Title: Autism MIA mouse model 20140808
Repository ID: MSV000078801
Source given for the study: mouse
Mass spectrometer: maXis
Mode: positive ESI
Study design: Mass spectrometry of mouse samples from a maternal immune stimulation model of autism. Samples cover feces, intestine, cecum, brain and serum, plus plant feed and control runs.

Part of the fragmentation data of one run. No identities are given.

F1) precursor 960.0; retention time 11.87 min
352.9=5 549.9=25 592.8=7 624.8=16 684.3=14 752.6=12 813.9=20 824.7=14 828.1=10 828.6=10 848.0=12 854.2=7 855.7=2 858.1=6 907.7=13 939.6=17 954.7=16 954.9=10 958.0=13 960.0=100

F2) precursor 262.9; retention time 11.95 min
82.9=25 98.3=19 106.2=32 115.1=27 134.9=22 135.0=25 141.1=19 144.3=23 165.0=21 180.9=24 182.9=18 198.9=38 200.9=28 201.0=21 205.4=25 214.1=20 215.0=19 216.9=22 221.9=23 223.0=26 226.9=52 227.9=21 228.9=22 231.9=22 233.0=19 233.9=21 234.9=84 238.5=20 238.9=19 239.9=22 244.6=19 244.9=100 246.9=20 252.9=23 258.2=20 262.9=36

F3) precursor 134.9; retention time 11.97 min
58.4=14 65.4=22 81.9=29 88.8=23 89.5=26 98.0=41 101.0=21 105.1=15 107.0=62 108.0=26 112.0=18 113.8=12 115.5=17 116.0=41 116.5=20 116.9=24 117.5=19 118.0=22 119.0=15 119.5=21 120.9=17 122.0=15 123.0=23 124.9=15 125.0=100 125.5=29 125.5=6 125.8=9 126.0=24 131.0=11 134.9=15 135.0=24

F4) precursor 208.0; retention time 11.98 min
98.0=32 110.2=27 116.0=41 135.0=26 139.0=30 142.1=27 147.0=30 149.0=36 150.0=34 150.9=38 157.0=37 158.1=47 165.0=33 165.9=37 170.9=31 172.5=36 173.0=24 173.9=24 175.0=29 176.0=34 177.0=36 177.2=37 177.6=44 180.0=28 183.0=21 185.0=100 185.7=17 186.0=40 186.6=39 193.0=54 196.0=15 197.5=32 203.0=40 208.0=28

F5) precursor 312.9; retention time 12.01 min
66.5=14 103.4=13 117.5=16 141.3=13 171.0=11 189.8=16 203.0=13 215.9=12 223.9=12 232.9=12 240.1=18 254.4=11 254.9=14 255.9=11 258.9=11 259.9=20 260.9=12 269.9=12 270.4=14 271.4=11 273.9=12 276.6=11 276.9=100 278.9=17 280.9=13 281.9=14 287.9=11 291.4=12 291.9=12 294.9=88 295.9=19 296.9=28 300.4=12 307.9=15 311.4=13 312.9=49

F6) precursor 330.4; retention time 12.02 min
203.9=60 236.9=59 241.9=41 243.4=40 246.4=41 254.9=39 260.9=44 263.9=47 265.9=41 266.8=49 268.9=46 269.4=51 269.9=51 272.9=42 277.9=56 280.9=72 281.4=49 282.4=40 282.9=38 286.9=47 289.9=58 290.9=49 294.9=100 299.9=51 299.9=40 299.9=63 302.9=49 305.9=50 309.4=49 311.4=58 313.9=44 314.9=46 322.9=41 323.4=52 323.9=57 330.4=42

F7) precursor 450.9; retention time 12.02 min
121.1=40 215.9=34 242.7=34 300.9=34 306.9=38 330.9=38 336.4=30 355.9=27 357.3=27 357.9=35 358.8=27 360.8=33 369.9=36 370.4=26 378.8=27 379.3=33 381.5=31 388.8=32 390.9=28 393.3=32 393.8=30 395.2=40 396.8=36 397.9=34 398.8=25 400.8=33 402.9=27 412.8=62 414.8=51 415.8=27 415.9=36 416.8=30 419.2=26 428.8=55 432.9=100 433.9=46

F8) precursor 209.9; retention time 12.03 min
73.0=21 97.0=21 105.0=19 107.0=27 116.0=100 118.4=17 121.0=14 125.0=55 125.5=24 130.9=20 134.0=82 134.6=13 134.9=37 137.8=21 143.0=38 153.0=16 154.9=22 157.0=19 164.0=85 164.0=20 165.0=23 167.6=19 168.9=14 170.9=20 171.1=25 173.0=41 173.5=36 175.0=21 176.9=15 180.1=24 185.0=17 186.0=16 194.9=17 195.0=16 205.5=26 206.5=18

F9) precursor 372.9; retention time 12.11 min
69.3=12 159.0=14 165.9=19 234.9=22 247.9=15 274.9=14 275.0=16 285.9=13 287.4=14 292.9=16 312.9=27 318.9=14 319.0=18 323.9=16 334.4=13 334.9=15 336.9=33 337.9=22 339.9=15 340.8=18 341.4=15 341.9=15 347.9=20 350.9=19 353.4=14 354.9=100 355.9=24 356.9=14 359.0=15 360.2=15 360.9=19 361.6=16 366.9=13 367.9=17 371.4=13 372.9=80

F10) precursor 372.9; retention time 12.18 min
123.4=36 186.9=23 188.4=29 196.9=26 271.1=27 276.9=24 282.5=30 287.1=28 290.9=26 296.9=21 312.2=34 318.9=25 319.9=20 319.9=28 320.7=22 327.9=29 330.4=25 332.9=25 333.2=20 333.4=22 336.2=25 336.9=54 336.9=56 343.0=25 345.4=25 348.9=32 351.9=32 352.9=35 354.9=100 355.0=31 355.9=92 356.9=53 357.0=30 366.4=26 372.9=66 373.2=31

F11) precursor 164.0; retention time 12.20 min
57.9=11 79.0=12 81.3=13 84.1=14 98.0=19 98.5=16 101.0=10 102.0=12 107.0=30 116.0=35 116.5=13 116.9=14 118.9=12 119.5=11 119.5=20 122.5=20 125.0=13 125.5=15 125.9=14 127.9=14 134.0=100 135.0=19 135.1=13 135.5=15 139.8=19 143.0=86 143.1=12 143.5=19 144.0=19 145.0=16 146.0=16 146.5=18 147.0=18 153.0=12 155.0=11 164.0=27

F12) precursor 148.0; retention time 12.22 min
53.0=50 75.0=37 87.3=15 100.0=44 116.0=46 116.5=43 116.9=13 125.0=44 127.0=35 130.0=32 132.0=27 134.0=61 135.0=89 135.5=30 136.0=52 139.5=12 142.8=40 143.0=100 143.1=21 143.2=9 143.4=12 143.5=46 144.0=35 145.0=42

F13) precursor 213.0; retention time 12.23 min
68.9=16 89.5=17 89.9=18 107.0=36 107.5=14 109.1=14 112.0=18 112.5=19 116.0=32 116.5=16 117.0=21 117.5=18 118.1=17 125.0=53 125.5=42 126.0=16 133.9=17 134.0=100 134.5=22 134.9=17 135.0=15 135.9=15 136.0=16 143.0=61 143.5=33 144.0=18 146.0=19 157.0=24 164.0=46 165.0=18 173.9=17 174.0=34 175.0=23 183.0=16 185.0=29 191.9=16

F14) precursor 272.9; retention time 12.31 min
134.9=30 184.5=34 189.7=23 192.9=29 197.1=34 207.9=29 210.9=30 212.9=22 215.5=27 216.9=25 218.9=30 219.6=22 223.0=34 228.9=25 230.9=27 233.4=24 233.9=25 234.9=31 234.9=100 235.4=29 237.0=30 239.1=34 239.9=23 242.9=33 244.9=28 246.4=28 249.0=24 249.9=26 252.9=23 254.2=26 254.9=51 256.9=27 257.2=25 261.9=29 269.9=25 270.9=32

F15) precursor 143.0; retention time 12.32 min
56.9=17 84.5=14 89.0=17 98.0=11 107.0=14 107.0=7 112.0=14 114.7=15 116.0=18 116.9=14 117.0=19 120.9=12 125.0=23 130.0=4 134.0=100 134.9=26 135.0=23 143.0=55

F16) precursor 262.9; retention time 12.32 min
156.0=31 173.5=23 174.0=30 175.6=22 175.8=23 179.0=31 180.1=21 180.9=30 182.9=21 183.0=24 184.0=30 184.9=25 187.4=29 199.1=22 212.4=21 215.0=21 215.9=23 216.9=31 216.9=51 217.9=22 219.9=34 221.0=21 223.1=32 226.9=45 228.9=28 233.9=29 234.9=29 235.0=73 236.0=22 239.9=21 242.9=22 244.9=100 245.0=22 246.9=24 254.4=30 259.9=36

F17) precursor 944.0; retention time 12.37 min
73.7=3 590.7=14 776.3=16 778.7=11 794.7=14 833.6=13 838.9=4 856.6=3 856.8=23 870.7=12 910.6=8 931.3=6 941.8=4 943.7=14 944.0=100 944.1=16

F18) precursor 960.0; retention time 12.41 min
128.2=6 653.9=11 716.5=5 794.7=12 814.7=6 829.2=10 851.6=6 852.6=5 867.6=11 895.3=10 897.1=14 898.6=5 901.8=6 913.1=13 919.4=8 922.6=10 943.4=9 946.9=5 947.7=4 956.6=6 957.9=8 958.0=4 960.0=100

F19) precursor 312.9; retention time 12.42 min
97.2=25 139.8=20 148.7=16 180.5=23 208.9=21 219.0=19 243.0=21 243.9=19 258.9=30 260.9=16 261.9=19 266.4=19 269.9=21 270.0=19 272.4=24 273.9=16 274.4=22 276.9=100 277.9=22 277.9=17 278.9=21 281.4=21 281.9=25 282.9=19 287.9=16 290.9=29 293.3=20 294.7=16 294.9=73 295.0=20 299.4=17 299.9=33 300.4=19 309.4=22 312.9=52 313.0=18

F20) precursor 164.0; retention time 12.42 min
46.8=20 83.7=22 89.0=21 98.0=36 107.0=48 107.8=20 108.0=36 116.0=26 116.0=21 116.5=18 116.9=23 117.0=18 118.9=20 121.0=17 125.0=100 126.0=21 133.8=23 134.0=85 134.9=22 135.0=44 137.0=27 137.4=22 139.0=16 140.0=21 143.0=100 143.5=18 143.5=26 144.0=23 144.0=28 145.9=28 146.1=20 146.9=32 153.0=24 155.0=17 162.1=19 164.0=50

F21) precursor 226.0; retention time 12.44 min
46.5=26 74.5=24 88.8=36 129.0=22 130.0=21 139.0=29 143.9=25 157.0=24 157.3=34 161.9=24 163.9=21 167.0=100 168.9=21 171.0=26 175.0=22 185.0=87 186.0=39 192.9=33 194.0=24 194.8=32 195.0=26 196.9=26 201.0=26 201.5=37 203.4=31 204.0=37 205.4=24 207.9=31 208.0=35 209.9=31 210.0=36 211.0=31 212.5=27 214.9=31 220.9=25 225.9=28

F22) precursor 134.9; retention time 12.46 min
47.3=8 89.0=7 89.5=19 98.0=47 98.5=24 99.1=5 101.0=16 107.0=42 107.7=4 108.0=22 109.0=6 116.0=73 116.1=4 116.9=46 117.9=5 120.9=16 123.0=22 125.0=100 125.5=22 126.0=29 126.5=21 133.1=21 134.9=23 135.0=30 135.1=8

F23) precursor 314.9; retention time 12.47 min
46.1=24 73.7=22 107.6=22 108.0=32 127.5=20 146.1=21 162.9=21 163.0=26 164.9=21 208.9=24 217.0=20 224.9=21 232.9=24 236.9=25 240.9=21 247.4=29 253.4=25 255.2=20 258.9=45 269.9=32 273.9=21 274.9=25 276.9=55 277.9=24 279.9=35 282.9=25 288.0=32 291.4=24 291.9=27 294.9=100 295.9=30 296.9=22 312.9=40 314.9=21 314.9=71 315.2=21

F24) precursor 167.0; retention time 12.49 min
84.2=59 84.3=16 97.0=52 99.5=41 101.0=45 105.0=41 105.4=39 107.0=49 107.0=19 108.5=66 110.0=59 116.0=30 117.6=15 118.0=59 126.0=77 126.0=43 126.0=41 128.0=60 134.0=23 135.0=50 135.0=100 135.2=39 135.9=39 136.0=68 136.0=45 136.5=58 138.0=47 141.0=50 143.5=72 144.0=53 144.3=10 145.5=41 147.0=100 153.0=58 154.9=43 165.0=53

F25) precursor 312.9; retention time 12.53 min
128.4=15 134.2=20 157.1=20 187.0=18 190.2=17 225.9=15 234.4=17 247.4=15 247.9=20 248.0=16 255.9=20 256.9=18 258.9=25 259.9=16 260.9=18 260.9=24 266.5=16 269.9=22 271.9=16 273.9=16 276.0=17 276.9=16 276.9=67 278.0=15 280.4=16 282.9=16 288.9=18 289.9=19 290.9=16 294.9=100 295.9=56 296.9=16 299.9=19 303.4=17 306.9=21 312.9=45

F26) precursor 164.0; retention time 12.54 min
59.6=34 71.3=36 98.0=24 99.0=26 107.0=61 115.0=27 116.0=54 116.5=24 118.0=26 118.5=29 121.9=26 125.0=85 126.0=38 127.9=34 129.0=26 129.4=32 130.1=21 134.0=69 134.1=41 134.5=34 134.9=56 135.0=24 135.0=38 135.5=38 137.0=25 143.0=100 144.0=21 145.0=21 146.0=29 146.4=20 148.0=29 149.2=32 151.1=35 152.9=22 156.0=31 157.0=25

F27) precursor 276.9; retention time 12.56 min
112.0=28 117.4=25 127.1=22 130.4=27 157.3=24 159.9=23 170.9=21 180.9=35 189.0=22 198.9=24 199.0=22 199.9=29 212.9=26 212.9=24 216.9=31 217.0=28 219.9=30 220.1=26 224.9=29 228.4=36 233.9=30 235.0=100 238.9=24 239.9=22 242.9=31 244.4=24 249.0=29 249.9=25 250.0=23 250.9=24 251.0=23 256.9=29 258.0=27 259.2=23 262.4=28 270.5=22

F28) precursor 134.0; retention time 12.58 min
45.6=12 58.4=20 79.5=13 89.0=25 98.0=24 107.0=18 108.0=26 112.0=17 116.0=18 116.9=17 118.0=19 121.2=7 124.9=20 125.0=100 125.0=8 125.5=17 126.0=16 127.4=5 128.1=7 134.0=20 134.0=96 134.2=5

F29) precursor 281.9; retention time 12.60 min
57.8=59 114.0=31 123.1=33 125.1=51 165.9=44 171.0=37 173.8=36 174.9=41 185.0=41 189.0=39 195.0=36 213.0=60 218.9=33 220.9=40 223.2=42 224.9=44 227.9=47 227.9=50 234.9=35 237.0=53 242.9=33 244.9=35 245.9=59 245.9=65 246.2=36 251.9=100 253.2=35 253.9=32 260.9=42 262.4=39 263.9=35 264.9=32 267.9=67 272.7=35 272.9=37 275.4=37

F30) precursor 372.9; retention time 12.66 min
134.9=23 152.8=46 174.6=30 198.0=21 199.0=17 205.9=32 251.4=46 259.4=20 285.3=29 290.9=25 308.9=29 310.9=29 313.8=26 316.9=29 317.9=36 318.9=41 319.9=19 320.8=25 324.3=41 328.1=22 328.4=40 329.9=31 335.9=40 336.9=47 337.9=17 348.9=27 349.9=29 350.9=30 354.9=100 355.3=20 355.8=27 355.9=43 356.9=41 360.4=28 370.9=44 372.9=82
